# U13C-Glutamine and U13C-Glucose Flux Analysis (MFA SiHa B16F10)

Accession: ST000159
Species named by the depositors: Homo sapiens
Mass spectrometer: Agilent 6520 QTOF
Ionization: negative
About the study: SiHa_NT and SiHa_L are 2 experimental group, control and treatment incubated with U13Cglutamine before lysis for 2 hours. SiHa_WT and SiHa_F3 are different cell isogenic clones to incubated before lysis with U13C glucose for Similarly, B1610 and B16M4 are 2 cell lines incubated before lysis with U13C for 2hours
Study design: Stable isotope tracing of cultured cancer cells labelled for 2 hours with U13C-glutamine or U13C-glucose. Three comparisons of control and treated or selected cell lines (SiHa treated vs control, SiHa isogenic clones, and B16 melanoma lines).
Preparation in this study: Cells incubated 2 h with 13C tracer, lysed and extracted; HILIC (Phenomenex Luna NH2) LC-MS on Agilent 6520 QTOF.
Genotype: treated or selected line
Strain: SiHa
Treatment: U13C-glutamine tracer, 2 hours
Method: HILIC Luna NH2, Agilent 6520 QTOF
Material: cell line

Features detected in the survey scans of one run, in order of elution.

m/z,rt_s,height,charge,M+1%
406.157,438,2.5e3,-,-
78.919,438,1.4e3,-,-
370.983,438,1.1e3,-,-
485.081,439,2.4e3,-,-
292.986,439,1.3e3,-,-
254.957,439,1.1e3,-,-
368.984,440,1.0e3,-,-
173.088,445,1.6e3,-,-
171.002,445,1.0e3,-,-
437.170,446,2.4e3,1,29
393.145,446,1.5e3,-,-
334.140,446,9.8e2,-,-
220.062,447,1.1e3,-,-
173.091,448,1.4e3,-,-
194.932,449,1.6e3,-,-
939.644,449,1.3e3,-,-
407.156,449,1.1e3,-,-
208.932,449,1.0e3,-,-
263.005,450,2.3e3,-,-
838.557,450,2.2e3,-,-
121.029,450,2.1e3,-,-
218.022,450,2.0e3,-,-
353.135,450,9.9e2,-,-
360.129,451,2.7e3,-,-
378.096,452,1.1e3,-,-
276.057,453,1.6e3,-,-
295.999,453,1.4e3,-,-
399.095,454,2.6e3,1,29
393.140,454,2.2e3,-,-
249.032,454,2.1e3,-,-
261.057,454,1.4e3,-,-
734.496,454,1.3e3,-,-
965.659,454,1.3e3,1,60
358.001,454,1.1e3,-,-
209.070,454,1.0e3,-,-
839.560,455,1.2e3,1,44
497.204,455,1.1e3,-,-
171.137,455,1.1e3,-,-
349.076,455,9.9e2,-,-
280.025,456,2.2e3,-,-
789.537,456,1.1e3,-,-
238.026,456,9.7e2,-,-
361.137,457,1.6e3,-,-
355.032,457,1.5e3,-,-
262.069,458,2.9e3,-,-
134.059,458,1.8e3,-,-
345.088,458,1.1e3,-,-
241.118,458,1.0e3,-,-
146.027,459,2.8e3,-,-
774.530,459,2.0e3,-,-
278.042,460,9.8e2,-,-
701.530,462,1.3e3,-,-
246.134,462,1.2e3,-,-
343.036,464,1.7e3,-,-
465.158,464,1.4e3,-,-
310.902,464,1.2e3,-,-
153.003,464,1.1e3,-,-
263.009,465,1.7e3,-,-
726.537,466,1.7e3,-,-
700.525,468,2.3e3,-,-
235.180,468,1.4e3,-,-
775.534,468,1.2e3,-,-
401.945,469,1.6e3,-,-
291.097,469,1.1e3,-,-
261.059,470,1.3e3,-,-
800.543,471,1.1e3,-,-
381.110,472,1.4e3,-,-
194.936,472,1.3e3,-,-
79.958,472,1.1e3,-,-
392.289,473,1.5e3,-,-
286.977,474,2.1e3,-,-
883.586,474,1.0e3,1,64
291.101,475,1.0e3,-,-
820.579,476,1.8e3,-,-
272.101,476,1.4e3,-,-
241.978,476,1.2e3,-,-
443.126,476,1.1e3,-,-
354.039,476,1.1e3,-,-
419.957,477,1.3e3,-,-
310.900,477,1.2e3,-,-
776.561,477,1.1e3,-,-
164.000,478,1.1e3,-,-
297.975,478,1.0e3,-,-
465.168,479,1.6e3,-,-
434.127,479,1.3e3,1,23
319.954,479,1.1e3,-,-
209.067,479,1.1e3,-,-
265.147,480,2.4e3,-,-
821.578,484,1.0e3,-,-
156.947,486,1.7e3,-,-
726.543,487,1.7e3,-,-
406.160,487,1.4e3,-,-
157.122,490,1.7e3,-,-
392.141,490,1.0e3,-,-
406.157,491,1.6e3,-,-
291.100,491,1.3e3,-,-
202.049,492,1.4e3,-,-
345.087,492,1.1e3,-,-
263.005,494,2.9e3,-,-
210.923,494,1.5e3,-,-
791.556,494,1.1e3,-,-
209.067,495,1.2e3,-,-
217.117,496,9.8e2,-,-
286.098,497,1.9e3,-,-
125.000,498,1.5e3,-,-
354.032,498,1.2e3,-,-
840.575,498,9.9e2,1,66
298.111,498,9.7e2,-,-
306.075,498,9.7e2,-,-
776.564,499,1.2e3,1,61
191.994,499,1.1e3,-,-
140.031,502,2.2e3,-,-
292.014,502,1.7e3,1,29
291.097,502,1.2e3,-,-
389.303,503,1.2e3,-,-
330.121,504,2.4e3,-,-
202.052,504,1.1e3,-,-
300.000,504,1.1e3,-,-
253.019,505,1.5e3,-,-
762.528,505,1.3e3,1,50
156.015,505,9.6e2,-,-
191.991,506,1.0e3,-,-
220.063,506,1.0e3,-,-
259.093,507,1.6e3,-,-
132.011,507,1.1e3,-,-
120.041,508,1.5e3,-,-
288.067,509,1.4e3,-,-
804.598,511,1.4e3,-,-
637.203,511,1.0e3,-,-
284.267,511,1.0e3,-,-
176.008,513,2.4e3,-,-
290.065,514,1.2e3,-,-
275.104,515,1.0e3,-,-
635.208,517,1.7e3,-,-
289.062,518,1.8e3,-,-
242.082,518,9.9e2,-,-
331.099,519,1.2e3,-,-
339.034,519,1.1e3,-,-
272.100,519,1.0e3,-,-
637.207,521,1.1e3,1,46
636.212,521,1.1e3,-,-
368.245,521,1.1e3,-,-
443.131,522,3.1e3,-,-
347.088,522,1.4e3,-,-
118.148,522,1.0e3,-,-
442.135,526,2.4e3,-,-
278.113,526,1.9e3,-,-
369.241,526,1.4e3,-,-
339.030,526,9.9e2,-,-
276.052,527,1.3e3,-,-
444.134,527,1.3e3,-,-
389.120,527,1.1e3,-,-
345.090,528,2.7e3,1,24
820.566,528,1.9e3,-,-
288.066,528,1.8e3,-,-
263.050,528,1.7e3,-,-
327.030,529,1.4e3,-,-
332.090,529,1.0e3,-,-
415.173,529,9.9e2,-,-
306.074,529,9.8e2,-,-
289.063,530,1.4e3,-,-
271.149,530,1.1e3,-,-
795.552,530,1.0e3,-,-
217.029,531,1.4e3,-,-
304.062,532,1.4e3,-,-
180.064,532,1.3e3,1,21
794.548,534,2.1e3,-,-
211.073,534,1.2e3,-,-
248.042,535,2.0e3,-,-
754.550,535,1.1e3,-,-
339.033,535,1.1e3,-,-
274.051,536,2.8e3,-,-
329.093,536,2.2e3,-,-
796.548,536,1.1e3,-,-
329.922,536,1.0e3,-,-
347.090,537,1.4e3,-,-
465.172,538,1.3e3,-,-
380.904,538,1.0e3,-,-
327.028,539,1.5e3,-,-
781.570,539,1.5e3,-,-
326.033,539,1.1e3,-,-
328.154,539,9.9e2,-,-
232.926,539,9.7e2,-,-
263.052,541,1.8e3,-,-
276.049,541,1.4e3,-,-
259.920,542,1.4e3,-,-
271.152,542,1.2e3,-,-
328.151,542,9.9e2,-,-
540.140,542,9.9e2,-,-
331.097,543,1.9e3,-,-
782.564,543,1.7e3,-,-
312.907,543,1.7e3,1,34
372.135,544,1.0e3,-,-
332.915,545,1.7e3,-,-
388.131,545,1.5e3,-,-
221.054,545,1.2e3,-,-
131.076,546,1.9e3,-,-
257.923,546,1.6e3,-,-
147.067,546,1.2e3,-,-
174.086,547,1.9e3,-,-
